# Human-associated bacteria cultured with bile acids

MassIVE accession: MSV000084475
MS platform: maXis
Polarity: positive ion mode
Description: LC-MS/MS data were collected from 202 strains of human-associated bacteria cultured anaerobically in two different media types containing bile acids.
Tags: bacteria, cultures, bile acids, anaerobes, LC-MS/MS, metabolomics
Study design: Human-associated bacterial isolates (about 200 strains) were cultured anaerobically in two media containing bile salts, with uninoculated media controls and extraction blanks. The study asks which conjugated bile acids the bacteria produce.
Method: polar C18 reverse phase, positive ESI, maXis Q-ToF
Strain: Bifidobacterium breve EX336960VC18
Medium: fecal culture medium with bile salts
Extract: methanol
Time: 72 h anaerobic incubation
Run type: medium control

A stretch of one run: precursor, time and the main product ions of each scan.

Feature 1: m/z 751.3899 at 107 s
301.191 | 100%
489.077 | 57%
536.146 | 56%
352.162 | 55%
519.298 | 55%
226.075 | 54%
305.240 | 51%
366.139 | 48%
574.008 | 46%
380.170 | 45%
469.293 | 44%
606.426 | 44%
538.393 | 43%
671.668 | 43%
644.014 | 42%
439.058 | 40%
123.058 | 38%
136.074 | 38%

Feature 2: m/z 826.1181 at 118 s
622.031 | 100%
188.073 | 17%
205.101 | 17%
623.019 | 12%
189.076 | 11%
280.126 | 7%
623.998 | 6%
541.042 | 5%
540.017 | 5%
331.063 | 5%
637.539 | 5%
333.042 | 5%
531.941 | 5%
429.833 | 4%
143.044 | 4%
637.741 | 4%
112.052 | 4%
338.146 | 4%

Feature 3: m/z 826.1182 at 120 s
622.027 | 100%
188.071 | 42%
205.098 | 18%
623.027 | 15%
189.072 | 9%
146.059 | 6%
97.031 | 5%
280.121 | 5%
86.034 | 4%
247.091 | 4%
130.066 | 4%
452.210 | 3%
587.295 | 3%
667.467 | 3%

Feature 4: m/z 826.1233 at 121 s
622.032 | 100%
188.070 | 25%
623.032 | 21%
205.098 | 15%
540.011 | 7%
189.074 | 6%
655.488 | 5%
786.012 | 4%
484.472 | 3%
620.327 | 3%
146.061 | 3%
512.607 | 3%
691.364 | 3%
155.085 | 3%
502.218 | 3%

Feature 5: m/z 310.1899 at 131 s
84.080 | 100%
110.072 | 72%
132.011 | 72%
129.102 | 52%
86.007 | 25%
235.118 | 23%
197.126 | 21%
308.054 | 20%
268.918 | 20%
289.050 | 19%
257.077 | 18%
227.049 | 17%
279.940 | 16%
294.933 | 16%
112.052 | 15%
173.109 | 14%
184.120 | 14%
178.092 | 14%

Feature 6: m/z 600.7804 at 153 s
173.093 | 100%
541.225 | 38%
171.077 | 31%
460.258 | 26%
286.140 | 20%
174.097 | 19%
177.104 | 18%
86.096 | 14%
523.213 | 14%
284.164 | 13%
375.167 | 12%
513.231 | 11%
542.227 | 9%
256.165 | 9%
488.251 | 8%
285.163 | 8%
412.185 | 8%
86.061 | 8%

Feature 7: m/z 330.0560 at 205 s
228.162 | 100%
273.093 | 100%
243.003 | 96%
267.009 | 91%
299.975 | 89%
286.885 | 87%
129.105 | 85%
202.032 | 84%
159.011 | 78%
194.081 | 76%
142.073 | 75%
93.052 | 73%
287.036 | 71%
186.115 | 67%
220.017 | 65%
319.098 | 65%
304.913 | 64%
131.001 | 60%

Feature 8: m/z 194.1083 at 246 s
135.045 | 100%
107.050 | 23%
172.954 | 16%
136.049 | 12%
110.059 | 9%
166.104 | 9%
117.072 | 8%
114.926 | 8%
151.942 | 7%
128.037 | 7%
125.963 | 7%
137.059 | 7%
131.086 | 6%
154.069 | 6%
79.052 | 6%
149.015 | 6%
81.068 | 6%
150.941 | 6%

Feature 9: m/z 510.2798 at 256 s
510.280 | 100%
474.257 | 22%
456.251 | 13%
223.143 | 13%
275.073 | 13%
132.100 | 12%
84.083 | 11%
226.946 | 11%
358.889 | 10%
312.114 | 8%
310.862 | 8%
415.091 | 8%
338.869 | 7%
457.260 | 7%
409.244 | 7%
315.169 | 7%
356.203 | 7%
368.164 | 6%

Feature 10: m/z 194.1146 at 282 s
135.044 | 100%
107.050 | 62%
177.024 | 14%
136.047 | 12%
132.928 | 10%
190.966 | 9%
127.084 | 9%
169.949 | 9%
134.951 | 8%
98.977 | 8%
131.066 | 7%
136.096 | 6%
150.985 | 6%
151.061 | 5%

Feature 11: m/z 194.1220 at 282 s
135.045 | 100%
107.049 | 44%
84.959 | 15%
120.086 | 13%
86.991 | 13%
84.079 | 9%
177.141 | 9%
138.056 | 8%
131.948 | 7%
102.946 | 7%
137.168 | 6%
143.923 | 5%
192.057 | 4%

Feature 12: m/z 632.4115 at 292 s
355.264 | 100%
356.266 | 26%
465.253 | 23%
373.274 | 22%
447.241 | 16%
431.276 | 10%
466.256 | 6%
374.277 | 6%
483.262 | 5%
448.243 | 4%
337.255 | 3%

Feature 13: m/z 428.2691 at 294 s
355.263 | 100%
356.268 | 33%
411.221 | 7%
373.274 | 5%
245.153 | 4%
213.163 | 4%
227.179 | 3%
357.271 | 3%
147.117 | 3%

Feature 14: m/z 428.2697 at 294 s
355.264 | 100%
356.268 | 28%
245.155 | 9%
411.221 | 6%
337.252 | 6%
147.118 | 5%
319.243 | 4%
357.274 | 4%
199.149 | 4%
227.179 | 4%
373.275 | 4%
213.164 | 4%
259.169 | 3%
247.168 | 3%

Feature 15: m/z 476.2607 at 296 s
355.263 | 100%
465.250 | 45%
447.247 | 25%
448.244 | 25%
356.267 | 20%
432.276 | 16%
466.254 | 11%
456.242 | 10%
429.223 | 9%
467.267 | 8%
431.281 | 7%
438.239 | 6%
299.299 | 6%
389.248 | 5%
133.105 | 5%
357.269 | 5%
147.116 | 5%
474.317 | 5%

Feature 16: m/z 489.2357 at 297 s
447.243 | 100%
465.254 | 79%
431.278 | 68%
429.226 | 39%
453.256 | 31%
433.241 | 26%
411.234 | 24%
355.258 | 22%
213.161 | 21%
393.217 | 19%
432.278 | 19%
107.083 | 17%
448.733 | 17%
449.264 | 17%
451.250 | 16%
483.270 | 15%
434.245 | 14%
90.979 | 14%

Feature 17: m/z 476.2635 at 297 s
355.263 | 100%
465.251 | 70%
466.253 | 40%
447.243 | 37%
432.280 | 29%
448.240 | 20%
429.236 | 17%
457.244 | 15%
454.259 | 11%
337.255 | 10%
433.279 | 10%
395.247 | 9%
420.698 | 8%
159.116 | 8%
357.263 | 8%
469.261 | 8%
241.194 | 7%
356.270 | 7%

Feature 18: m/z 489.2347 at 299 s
465.252 | 100%
447.241 | 87%
80.948 | 43%
453.247 | 34%
431.277 | 33%
433.233 | 17%
393.216 | 16%
337.252 | 13%
470.259 | 13%
411.215 | 11%
199.147 | 10%
83.062 | 10%
429.727 | 10%
429.229 | 9%
432.277 | 9%
233.116 | 9%
428.225 | 8%
457.247 | 8%

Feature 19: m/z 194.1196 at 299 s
135.044 | 100%
107.050 | 72%
136.050 | 16%
135.121 | 12%
131.087 | 10%
159.000 | 10%
110.033 | 10%
181.014 | 9%
194.121 | 8%
166.099 | 7%
126.936 | 7%
134.012 | 7%
136.098 | 5%

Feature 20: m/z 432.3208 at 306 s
158.963 | 100%
185.134 | 84%
415.292 | 66%
214.978 | 62%
328.903 | 62%
186.911 | 60%
203.138 | 60%
381.064 | 60%
189.163 | 58%
213.862 | 58%
211.139 | 52%
206.048 | 51%
318.809 | 51%
322.964 | 47%
81.068 | 46%
137.052 | 45%
160.916 | 45%
170.947 | 45%

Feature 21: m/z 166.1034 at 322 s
84.960 | 100%
103.055 | 43%
124.087 | 16%
120.078 | 14%
164.115 | 13%
97.027 | 12%
139.049 | 9%
104.054 | 9%
118.941 | 9%
124.991 | 8%
99.985 | 5%

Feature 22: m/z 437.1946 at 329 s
437.197 | 100%
330.893 | 14%
188.923 | 11%
303.107 | 11%
268.898 | 11%
315.853 | 10%
434.534 | 10%
332.882 | 10%
232.929 | 9%
250.950 | 9%
128.955 | 8%
322.927 | 7%
168.934 | 6%
254.906 | 6%
209.077 | 5%
260.225 | 5%
260.940 | 5%
261.018 | 5%

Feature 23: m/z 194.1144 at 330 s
135.045 | 100%
107.052 | 58%
96.051 | 19%
121.029 | 14%
107.930 | 14%
149.061 | 12%
116.003 | 12%
100.078 | 10%
110.068 | 9%
108.050 | 9%
190.960 | 8%
116.985 | 7%
149.042 | 6%
134.062 | 5%

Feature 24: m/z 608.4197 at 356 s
357.280 | 100%
358.284 | 29%
449.259 | 28%
431.248 | 21%
467.270 | 16%
450.262 | 8%
403.267 | 5%
608.416 | 5%
468.281 | 5%
321.264 | 4%
394.763 | 4%
147.119 | 4%
412.293 | 4%
215.179 | 3%
451.266 | 3%
403.770 | 3%
432.244 | 3%
421.275 | 3%

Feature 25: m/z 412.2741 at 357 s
357.281 | 100%
358.282 | 22%
215.180 | 18%
339.269 | 10%
395.232 | 9%
243.211 | 9%
149.134 | 8%
209.154 | 7%
275.203 | 7%
175.148 | 6%
189.162 | 6%
149.098 | 6%
321.261 | 6%
161.132 | 5%
247.171 | 5%
147.114 | 5%
163.148 | 5%
249.193 | 5%

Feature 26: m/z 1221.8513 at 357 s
829.559 | 100%
437.263 | 58%
830.560 | 48%
825.545 | 23%
824.540 | 17%
438.269 | 14%
831.564 | 13%
826.545 | 8%
823.538 | 6%
827.539 | 5%
439.273 | 4%

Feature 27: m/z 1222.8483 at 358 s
829.557 | 100%
437.264 | 61%
830.563 | 56%
438.267 | 19%
831.567 | 10%
825.546 | 6%
826.549 | 6%
827.545 | 4%
824.539 | 4%
832.563 | 3%

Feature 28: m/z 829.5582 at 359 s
437.264 | 100%
438.267 | 43%
437.193 | 30%
415.277 | 11%
184.074 | 8%
829.560 | 8%
438.188 | 8%
339.269 | 4%
435.233 | 4%
449.262 | 3%
437.074 | 3%

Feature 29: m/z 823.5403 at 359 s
823.539 | 100%
627.395 | 24%
437.262 | 20%
431.260 | 12%
628.408 | 12%
627.898 | 11%
449.263 | 10%
357.277 | 7%
437.189 | 7%
623.309 | 5%
415.279 | 5%
467.265 | 5%
416.295 | 5%
780.175 | 5%
624.445 | 4%
212.940 | 4%
429.209 | 4%
442.770 | 3%

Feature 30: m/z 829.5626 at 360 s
437.263 | 100%
438.269 | 16%
829.554 | 12%
437.195 | 10%
439.265 | 8%
415.286 | 8%
184.076 | 7%
416.292 | 4%
433.293 | 3%

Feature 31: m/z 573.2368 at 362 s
437.262 | 100%
415.295 | 33%
507.240 | 19%
439.272 | 16%
455.237 | 16%
543.129 | 15%
470.806 | 13%
492.215 | 12%
131.003 | 11%
236.835 | 11%
357.275 | 11%
395.218 | 11%
231.129 | 11%
505.288 | 11%
418.294 | 10%
299.901 | 10%
548.176 | 10%
130.063 | 9%

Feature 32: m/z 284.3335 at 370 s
284.331 | 100%
256.147 | 15%
158.066 | 11%
282.120 | 10%
133.042 | 9%

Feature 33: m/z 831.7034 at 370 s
184.072 | 100%
185.079 | 11%
158.963 | 11%
352.901 | 8%
128.954 | 8%
674.835 | 7%
550.826 | 6%
262.930 | 6%
829.041 | 5%
830.084 | 5%
159.041 | 5%
472.905 | 5%
488.915 | 4%
220.035 | 4%
226.950 | 4%
618.190 | 4%
636.118 | 4%
770.016 | 4%

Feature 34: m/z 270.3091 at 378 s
186.223 | 100%
222.140 | 71%
213.188 | 43%
257.071 | 38%
140.974 | 37%
115.005 | 36%
123.115 | 34%
135.043 | 34%
85.097 | 28%
260.873 | 26%
98.986 | 22%
137.031 | 22%

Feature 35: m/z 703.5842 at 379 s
184.075 | 100%
226.953 | 16%
419.174 | 9%
685.257 | 9%
212.116 | 7%
315.166 | 7%
216.943 | 7%
83.062 | 6%
200.955 | 6%
365.915 | 6%
232.908 | 6%
294.102 | 6%
147.006 | 6%
684.524 | 6%
124.997 | 5%
424.882 | 5%
548.856 | 5%
228.877 | 5%

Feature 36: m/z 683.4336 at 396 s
683.437 | 100%
184.074 | 14%
388.865 | 13%
394.218 | 12%
221.019 | 12%
282.281 | 10%
315.004 | 10%
412.786 | 9%
311.075 | 9%
406.837 | 9%
249.251 | 8%
360.034 | 8%
390.225 | 8%
551.333 | 8%
274.104 | 8%
249.180 | 7%
303.145 | 7%
463.254 | 7%

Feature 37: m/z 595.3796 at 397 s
595.380 | 100%
252.876 | 26%
312.323 | 22%
311.301 | 18%
320.853 | 17%
184.895 | 13%
515.187 | 13%
410.129 | 10%
283.255 | 10%
162.077 | 10%
509.983 | 10%
253.072 | 9%
333.303 | 9%
516.178 | 9%
359.136 | 8%
128.958 | 8%
146.083 | 8%
388.222 | 8%

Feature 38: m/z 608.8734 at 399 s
200.953 | 100%
605.419 | 16%
128.955 | 11%
336.925 | 8%
226.955 | 7%
201.953 | 7%
542.200 | 6%
606.418 | 6%
436.262 | 6%
290.852 | 6%
239.147 | 5%
299.238 | 5%
336.983 | 5%
185.079 | 5%
481.961 | 5%
226.914 | 4%
184.074 | 4%
210.072 | 4%

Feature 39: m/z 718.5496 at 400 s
184.073 | 100%
378.916 | 32%
514.887 | 29%
242.937 | 22%
446.903 | 18%
310.938 | 17%
716.459 | 16%
577.528 | 14%
578.527 | 14%
264.935 | 13%
566.830 | 12%
660.522 | 12%
716.376 | 12%
436.854 | 11%
654.751 | 10%
294.939 | 10%
266.162 | 9%
294.958 | 9%

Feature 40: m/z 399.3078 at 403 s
399.307 | 100%
264.270 | 16%
91.054 | 9%
184.074 | 8%
136.122 | 8%
93.034 | 7%
109.101 | 7%
196.917 | 5%

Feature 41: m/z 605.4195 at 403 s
200.952 | 100%
605.420 | 34%
128.951 | 23%
226.955 | 17%
368.906 | 16%
352.849 | 14%
216.927 | 12%
234.195 | 12%
332.871 | 12%
485.832 | 12%
264.956 | 11%
272.286 | 11%
156.985 | 10%
462.302 | 10%
535.143 | 10%
336.923 | 10%
378.239 | 10%
285.849 | 10%

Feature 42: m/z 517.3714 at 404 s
517.374 | 100%
264.266 | 10%
478.500 | 9%
111.086 | 9%
289.891 | 8%
315.198 | 8%
128.958 | 8%
375.211 | 8%
87.100 | 7%
148.983 | 7%
104.994 | 7%
242.856 | 7%
403.110 | 7%
406.291 | 7%
460.307 | 7%
184.888 | 7%
285.268 | 7%
187.061 | 6%

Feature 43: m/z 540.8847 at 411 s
200.952 | 100%
311.295 | 15%
283.261 | 13%
284.297 | 12%
538.530 | 11%
256.262 | 10%
336.927 | 10%
539.021 | 9%
526.698 | 6%
228.236 | 6%
294.878 | 6%
472.395 | 6%
137.098 | 5%
230.250 | 5%
252.890 | 5%
226.950 | 5%
339.036 | 5%
201.953 | 5%

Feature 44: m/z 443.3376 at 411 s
443.338 | 100%
441.301 | 8%
107.082 | 8%
198.959 | 7%
123.040 | 7%
156.947 | 7%
344.002 | 7%
201.087 | 7%
184.892 | 6%
252.131 | 6%
128.953 | 5%
441.228 | 5%
209.110 | 4%
164.930 | 4%

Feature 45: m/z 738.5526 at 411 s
738.549 | 100%
184.075 | 39%
735.493 | 17%
736.483 | 15%
158.964 | 14%
680.499 | 10%
173.068 | 7%
577.514 | 7%
426.822 | 7%
135.125 | 7%
121.989 | 6%
264.925 | 6%
375.240 | 6%
411.365 | 6%
128.955 | 5%
484.390 | 5%
591.617 | 5%
143.113 | 5%

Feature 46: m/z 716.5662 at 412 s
264.271 | 100%
184.071 | 63%
518.493 | 41%
252.273 | 27%
200.954 | 26%
536.501 | 25%
310.926 | 25%
378.918 | 23%
265.272 | 15%
242.949 | 14%
253.273 | 13%
158.964 | 12%
124.080 | 9%
520.522 | 9%
577.508 | 9%
247.236 | 8%
714.123 | 8%
294.870 | 8%

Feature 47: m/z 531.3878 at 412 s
531.388 | 100%
158.965 | 32%
90.979 | 10%
135.005 | 7%
184.887 | 7%
250.175 | 7%
529.557 | 6%
226.954 | 6%
302.859 | 6%
195.095 | 6%
305.134 | 5%
173.024 | 5%
528.489 | 5%
193.088 | 5%
235.101 | 5%
283.255 | 5%
470.269 | 5%
201.952 | 4%

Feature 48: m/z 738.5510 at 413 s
738.547 | 100%
184.071 | 16%
226.955 | 11%
735.487 | 10%
200.953 | 7%
418.996 | 5%
158.959 | 5%
736.498 | 5%
128.951 | 4%
642.513 | 4%
146.982 | 3%
264.925 | 3%
487.247 | 3%
222.099 | 3%
593.557 | 3%
336.938 | 3%
338.926 | 3%
558.482 | 3%

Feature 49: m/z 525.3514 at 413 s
525.350 | 100%
523.601 | 38%
522.585 | 35%
252.875 | 32%
523.522 | 18%
252.966 | 17%
320.867 | 17%
388.985 | 12%
523.346 | 11%
439.239 | 11%
253.891 | 10%
412.861 | 10%
385.181 | 10%
209.148 | 9%
482.013 | 9%
91.056 | 9%
388.846 | 9%
505.535 | 9%

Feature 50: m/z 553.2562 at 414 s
553.256 | 100%
550.627 | 40%
551.631 | 29%
419.188 | 10%
97.103 | 8%
264.267 | 7%
193.122 | 5%
437.252 | 5%
200.952 | 4%
551.374 | 4%
216.104 | 4%
265.138 | 4%
298.347 | 4%
282.001 | 4%
489.816 | 4%
90.976 | 4%
237.122 | 3%
210.118 | 3%

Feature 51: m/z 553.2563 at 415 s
553.255 | 100%
550.632 | 30%
551.634 | 22%
419.183 | 7%
264.263 | 7%
298.330 | 6%
420.187 | 6%
80.948 | 5%
250.177 | 4%
200.953 | 4%
491.111 | 4%
256.271 | 4%
391.190 | 4%
283.264 | 3%
90.975 | 3%
193.924 | 3%
253.040 | 3%
517.278 | 3%

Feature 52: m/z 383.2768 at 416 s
383.279 | 100%
83.060 | 14%
137.097 | 8%
177.085 | 7%
282.209 | 7%
364.363 | 6%
107.966 | 6%
184.073 | 6%
381.225 | 6%
252.923 | 6%
358.035 | 6%
224.115 | 5%
107.081 | 5%
247.220 | 5%
128.106 | 5%
128.958 | 4%
237.105 | 4%
159.116 | 4%

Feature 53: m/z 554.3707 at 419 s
554.377 | 100%
551.634 | 25%
226.951 | 22%
158.960 | 15%
552.640 | 15%
238.932 | 14%
266.995 | 13%
296.324 | 13%
261.254 | 11%
82.066 | 11%
167.071 | 10%
441.290 | 10%
411.393 | 10%
506.505 | 10%
157.095 | 10%
300.295 | 10%
437.271 | 10%
216.948 | 10%

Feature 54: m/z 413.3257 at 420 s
413.322 | 100%
232.166 | 14%
140.979 | 10%
325.199 | 10%
411.237 | 10%
184.072 | 10%
180.153 | 9%
264.271 | 9%
119.086 | 8%
297.135 | 8%
90.977 | 7%
411.158 | 6%
216.919 | 5%
371.167 | 5%

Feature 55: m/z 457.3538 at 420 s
457.349 | 100%
184.890 | 43%
185.887 | 23%
155.113 | 13%
327.222 | 13%
455.277 | 13%
140.969 | 12%
329.130 | 11%
177.170 | 11%
232.923 | 11%
259.089 | 11%
253.876 | 11%
436.280 | 10%
175.147 | 9%
386.278 | 9%
184.139 | 9%
227.098 | 8%

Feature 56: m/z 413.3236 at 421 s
413.325 | 100%
184.070 | 7%
411.274 | 6%
106.966 | 6%
107.086 | 6%
277.046 | 5%
119.084 | 5%
397.149 | 5%
271.136 | 4%
97.101 | 4%
184.886 | 4%
185.887 | 4%
293.115 | 3%
409.786 | 3%

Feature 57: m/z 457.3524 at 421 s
457.350 | 100%
184.892 | 23%
399.092 | 10%
455.310 | 9%
278.933 | 8%
270.880 | 6%
455.227 | 6%
253.876 | 6%
209.137 | 6%
331.147 | 6%
455.274 | 5%
181.124 | 5%
368.217 | 5%
158.961 | 5%
163.074 | 4%
371.198 | 4%
438.394 | 4%
315.157 | 4%

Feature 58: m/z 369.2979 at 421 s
369.298 | 100%
184.888 | 20%
90.975 | 14%
310.302 | 11%
162.106 | 10%
355.273 | 7%
260.030 | 6%
233.151 | 6%

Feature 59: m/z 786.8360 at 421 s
184.071 | 100%
310.926 | 57%
378.910 | 38%
185.081 | 33%
200.954 | 30%
446.902 | 19%
242.940 | 18%
453.247 | 15%
514.879 | 14%
158.963 | 13%
226.950 | 11%
582.880 | 10%
243.939 | 10%
90.979 | 9%
758.045 | 9%
665.624 | 8%
785.168 | 8%
530.866 | 7%
